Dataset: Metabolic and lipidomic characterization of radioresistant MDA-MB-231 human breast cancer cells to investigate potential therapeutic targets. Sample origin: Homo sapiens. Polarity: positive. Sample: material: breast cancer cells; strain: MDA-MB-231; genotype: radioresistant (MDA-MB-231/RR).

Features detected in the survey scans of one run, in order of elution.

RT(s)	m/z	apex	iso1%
18	759.9	3.7e4	-
18	622.9	2.8e4	-
18	833.6	2.7e4	-
18	622.8	2.4e4	-
18	580.8	2.4e4	-
18	820.6	3.5e4	70
18	598.7	2.8e4	59
18	776.4	2.6e4	-
18	623.3	2.2e4	-
18	616.9	2.2e4	-
18	625.0	3.7e4	-
18	576.6	3.5e4	-
18	832.4	3.0e4	-
18	830.7	2.9e4	-
18	586.4	2.7e4	-
18	704.5	2.6e4	-
18	747.4	2.1e4	-
18	617.0	2.0e4	-
18	532.2	3.8e4	39
18	826.4	2.5e4	83
18	835.2	2.1e4	-
18	986.2	2.9e4	67
18	768.4	2.6e4	-
18	641.2	2.3e4	-
18	706.4	2.3e4	-
18	600.8	2.0e4	-
18	817.1	3.7e4	-
18	684.0	2.5e4	-
18	575.7	2.4e4	-
18	504.7	2.3e4	-
19	758.5	3.8e4	-
19	828.0	2.4e4	-
19	744.5	2.3e4	55
19	806.2	2.2e4	-
19	613.0	3.1e4	-
19	622.4	2.5e4	-
19	641.7	2.4e4	-
19	581.1	2.4e4	-
19	687.7	2.3e4	-
19	631.1	2.1e4	-
19	1168.4	2.1e4	-
19	833.3	3.3e4	-
19	584.7	4.1e4	-
19	812.3	2.1e4	-
19	813.7	2.0e4	-
19	1035.8	3.5e4	-
19	790.7	2.5e4	-
19	986.4	2.5e4	-
19	705.2	2.4e4	-
19	718.6	2.3e4	-
19	836.0	2.3e4	-
19	797.2	2.3e4	-
19	798.0	3.0e4	-
19	685.9	3.0e4	-
19	685.0	2.5e4	-
19	1168.3	2.1e4	-
19	719.3	2.0e4	-
19	829.5	2.0e4	-
19	640.2	2.0e4	-
19	815.7	3.2e4	-
19	734.6	3.0e4	-
19	746.5	2.9e4	-
19	537.2	2.5e4	-
19	808.6	2.4e4	-
19	895.5	3.8e4	-
19	626.9	2.9e4	-
19	593.4	2.7e4	-
19	830.5	2.6e4	-
19	706.6	2.5e4	-
19	719.6	2.4e4	-
19	780.4	2.0e4	77
20	820.2	3.3e4	-
20	816.6	3.2e4	-
20	799.1	2.9e4	-
20	798.5	2.7e4	-
20	718.3	2.6e4	-
20	684.2	2.6e4	-
20	831.6	2.5e4	-
20	944.1	2.0e4	-
20	628.2	2.0e4	-
20	1169.3	2.0e4	-
20	707.1	2.0e4	-
20	785.2	3.6e4	-
20	563.4	2.9e4	-
20	623.9	2.6e4	-
20	748.5	2.3e4	-
20	1056.7	2.0e4	-
20	785.7	3.6e4	-
20	837.1	3.5e4	-
20	796.5	2.9e4	-
20	836.2	2.0e4	-
20	1035.9	3.0e4	-
20	775.9	2.4e4	-
20	792.3	2.4e4	-
20	822.6	2.0e4	-
20	833.0	3.2e4	-
20	824.9	2.7e4	-
20	687.6	2.5e4	70
20	772.3	2.4e4	-
20	595.4	3.7e4	54
